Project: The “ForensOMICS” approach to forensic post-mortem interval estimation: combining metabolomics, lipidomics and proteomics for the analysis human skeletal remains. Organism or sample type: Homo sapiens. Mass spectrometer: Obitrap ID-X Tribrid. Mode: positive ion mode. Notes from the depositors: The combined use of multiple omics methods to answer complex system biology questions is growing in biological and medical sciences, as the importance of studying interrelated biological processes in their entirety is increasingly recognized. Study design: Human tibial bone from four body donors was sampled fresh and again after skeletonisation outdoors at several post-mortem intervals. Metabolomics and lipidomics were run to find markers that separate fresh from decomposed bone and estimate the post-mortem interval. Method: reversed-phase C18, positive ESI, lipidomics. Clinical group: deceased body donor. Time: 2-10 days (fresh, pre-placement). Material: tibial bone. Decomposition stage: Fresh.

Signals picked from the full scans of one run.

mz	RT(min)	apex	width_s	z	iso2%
800.6548	7.12	4.2e5	6	-	-
848.6597	7.12	4.2e5	7	-	-
831.5950	7.13	7.0e5	5	-	-
512.5038	7.13	5.6e5	5	-	-
742.6178	7.13	5.0e5	6	-	-
740.5655	7.13	4.5e5	5	-	-
907.7029	7.13	4.2e5	9	-	-
756.6343	7.13	4.1e5	5	-	-
699.5591	7.13	4.1e5	10	-	-
787.5692	7.14	1.0e6	6	1	-
845.6473	7.14	9.1e5	6	1	-
534.4859	7.14	4.6e5	3	-	-
369.3522	7.15	1.8e6	4	1	-
784.6282	7.15	1.8e6	9	1	-
675.4805	7.15	1.5e6	5	1	-
976.7437	7.15	1.0e6	9	1	-
714.5877	7.15	9.8e5	4	1	-
885.7182	7.15	9.7e5	8	1	26
996.8091	7.15	8.7e5	7	1	-
913.7502	7.15	7.6e5	10	-	-
856.6848	7.15	6.8e5	8	1	-
854.6661	7.15	6.0e5	12	1	-
1038.8171	7.15	5.3e5	8	1	-
834.6446	7.15	4.1e5	6	-	-
978.7587	7.16	2.2e6	9	1	-
882.7010	7.16	1.9e6	7	1	-
864.6911	7.16	1.9e6	13	-	-
810.6439	7.16	1.8e6	13	-	-
838.6753	7.16	1.7e6	13	1	-
523.3759	7.16	1.6e6	4	1	-
981.7779	7.16	1.6e6	18	-	-
852.6536	7.16	1.6e6	11	-	-
956.7731	7.16	1.4e6	9	1	-
770.6125	7.16	1.4e6	11	1	-
1012.8008	7.16	1.4e6	7	1	34
724.5718	7.16	1.3e6	10	1	-
955.7618	7.16	1.2e6	9	-	-
772.5847	7.16	1.1e6	6	1	-
832.6325	7.16	9.4e5	10	1	-
698.5552	7.16	9.3e5	9	-	-
836.6592	7.16	9.2e5	10	1	-
813.6626	7.16	9.1e5	10	-	-
928.7368	7.16	8.4e5	9	-	-
672.5774	7.16	7.7e5	6	1	-
880.6849	7.16	6.7e5	11	-	-
842.7011	7.16	6.3e5	9	1	-
870.7275	7.16	6.0e5	10	-	-
677.5330	7.16	4.7e5	3	-	-
700.5676	7.16	4.3e5	6	-	-
1000.7992	7.16	4.2e5	10	-	-
775.5681	7.16	4.0e5	9	-	-
810.6009	7.17	1.1e6	5	1	-
820.6291	7.17	9.9e5	6	1	-
682.5258	7.17	5.9e5	4	1	-
611.5242	7.17	4.9e5	7	-	-
987.7507	7.18	4.2e5	3	-	-
633.5063	7.19	2.3e6	7	1	-
701.4959	7.19	7.2e5	4	-	-
702.4996	7.19	5.5e5	7	-	-
871.6628	7.20	9.3e5	10	1	-
914.6758	7.20	4.2e5	8	-	-
987.7645	7.20	4.1e5	13	-	-
659.5180	7.21	1.9e6	12	-	-
861.6675	7.21	1.3e6	6	-	-
939.6879	7.21	1.1e6	17	-	-
853.6565	7.21	8.5e5	12	-	-
800.6228	7.21	6.2e5	5	-	-
637.5399	7.21	6.0e5	10	-	-
814.6376	7.21	5.1e5	15	1	-
726.5849	7.21	5.0e5	11	-	-
898.6850	7.21	4.7e5	29	-	-
863.6763	7.21	4.5e5	23	-	-
519.0429	7.21	4.3e5	19	-	-
593.0882	7.22	4.2e5	13	-	-
506.4932	7.25	1.9e6	7	1	-
546.4854	7.25	4.3e5	5	-	-
1066.8482	7.27	4.4e5	9	-	-
632.5247	7.28	7.6e5	7	1	-
724.5276	7.28	6.4e5	6	-	-
655.5700	7.31	2.4e6	9	-	-
744.5893	7.31	2.3e6	6	1	-
527.9044	7.31	1.1e6	16	2	-
798.6810	7.31	8.7e5	6	1	-
536.5034	7.31	8.7e5	4	1	-
878.6704	7.31	6.6e5	3	1	-
772.5909	7.31	6.6e5	4	1	-
660.5229	7.31	6.2e5	14	-	-
765.6061	7.31	5.4e5	3	-	-
995.8291	7.31	5.1e5	10	-	-
786.6428	7.31	4.9e5	14	-	-
513.8887	7.31	4.8e5	34	-	-
621.7703	7.31	4.5e5	23	-	-
619.5295	7.31	4.3e5	10	-	-
787.6469	7.31	4.2e5	8	-	-
988.7798	7.32	1.8e6	13	-	-
924.6997	7.32	8.3e5	27	-	-
792.6344	7.32	7.6e5	7	1	-
770.6501	7.32	7.6e5	7	1	-
378.3585	7.32	7.3e5	13	-	-
710.5923	7.32	7.1e5	15	-	-
1050.8530	7.32	5.9e5	8	-	-
554.5141	7.32	5.4e5	5	-	-
714.5877	7.32	4.5e5	5	-	-
771.0514	7.32	4.4e5	5	-	-
550.4190	7.32	4.3e5	13	-	-
804.6029	7.32	4.3e5	6	-	-
793.0640	7.32	4.1e5	16	-	-
554.0594	7.32	4.0e5	3	-	-
682.5618	7.35	7.2e5	8	1	-
686.5561	7.35	5.5e5	5	-	-
756.5502	7.36	2.4e6	5	1	13
622.1045	7.36	4.1e5	18	-	-
790.5579	7.38	2.3e6	5	-	-
890.7066	7.38	1.6e6	37	-	-
522.5973	7.38	1.5e6	5	1	-
853.6945	7.38	1.0e6	14	1	26
768.6333	7.38	8.3e5	21	-	-
734.4910	7.38	7.5e5	6	1	-
824.6965	7.38	7.1e5	7	-	-
722.5563	7.38	6.1e5	9	1	-
1184.8452	7.38	5.7e5	5	-	-
798.6065	7.38	5.2e5	13	-	-
924.1391	7.38	4.8e5	4	-	-
997.8107	7.38	4.2e5	13	-	-
828.6838	7.38	4.1e5	17	-	-
895.6629	7.38	4.1e5	24	1	-
796.6658	7.39	1.1e6	13	-	-
1022.8213	7.39	8.2e5	21	-	-
826.6373	7.39	7.4e5	14	-	-
698.5562	7.39	6.0e5	4	1	-
829.6157	7.39	5.3e5	10	-	-
920.6876	7.39	4.3e5	16	-	-
820.5966	7.39	4.3e5	21	-	-
940.7027	7.41	7.1e5	8	-	-
568.4004	7.41	4.5e5	14	-	-
801.6233	7.44	4.3e5	10	-	-
794.6122	7.44	4.0e5	7	-	-
601.4394	7.45	1.9e6	18	-	-
708.5769	7.45	6.2e5	14	1	-
528.4063	7.45	4.3e5	7	-	-
888.6903	7.45	4.0e5	9	-	-
837.6203	7.45	4.0e5	4	-	-
836.6176	7.45	3.9e5	4	-	-
980.8171	7.46	4.7e5	26	-	-
852.6529	7.48	7.1e5	8	-	-
794.6493	7.50	1.2e6	19	-	-
1023.8247	7.50	6.0e5	17	-	-
524.3745	7.50	4.6e5	15	-	-
765.6058	7.50	4.5e5	7	-	-
1051.8560	7.50	4.4e5	24	-	-
828.6515	7.50	4.3e5	5	-	-
879.6707	7.50	4.0e5	8	-	-
792.6337	7.51	1.1e6	13	1	-
550.4187	7.51	4.7e5	8	-	-
700.6081	7.51	7.8e5	5	1	-
592.4192	7.51	7.0e5	4	-	-
984.8036	7.51	6.6e5	14	-	-
736.6084	7.51	6.2e5	10	1	-
755.5879	7.51	5.7e5	9	-	-
636.4455	7.51	5.2e5	9	-	-
616.4904	7.51	4.3e5	11	-	-
672.5769	7.52	6.6e5	5	1	-
969.8134	7.52	6.5e5	17	-	-
795.6530	7.52	6.1e5	19	-	-
686.5563	7.52	5.6e5	5	-	-
521.4564	7.52	5.5e5	4	-	-
878.6699	7.52	5.3e5	7	-	-
1184.8444	7.52	4.7e5	11	-	-
771.0511	7.52	4.6e5	16	-	-
922.6794	7.52	4.5e5	33	-	-
924.1393	7.52	4.4e5	21	-	-
827.6410	7.52	4.1e5	15	-	-
728.5995	7.55	2.0e6	7	1	-
712.5718	7.55	1.5e6	7	-	-
780.5983	7.55	1.1e6	5	1	-
548.3935	7.55	1.0e6	4	-	-
941.7820	7.55	9.3e5	29	1	-
818.6493	7.55	8.8e5	8	-	-
759.6274	7.55	8.6e5	6	-	-
790.6196	7.55	8.4e5	6	1	-
876.6590	7.55	6.0e5	29	-	-
561.4485	7.55	5.9e5	7	-	-
556.4932	7.55	5.9e5	7	-	-
1006.7851	7.55	4.9e5	9	-	-
702.5771	7.55	4.7e5	4	-	-
705.5262	7.55	4.6e5	3	-	-
931.7763	7.55	4.5e5	11	-	-
929.7458	7.55	4.0e5	9	-	-
768.5972	7.56	5.5e5	14	-	-
973.7867	7.57	1.7e6	15	-	-
701.5750	7.57	1.7e6	5	-	-
698.5925	7.57	1.2e6	6	1	-
726.6238	7.57	1.1e6	6	1	-
740.6024	7.57	1.1e6	9	-	-
849.6979	7.57	8.0e5	18	-	-
820.6653	7.57	7.5e5	26	-	-
713.5753	7.57	6.6e5	6	-	-
819.6522	7.57	5.3e5	9	-	-
712.6077	7.57	5.2e5	6	-	-
742.6173	7.57	5.1e5	4	-	-
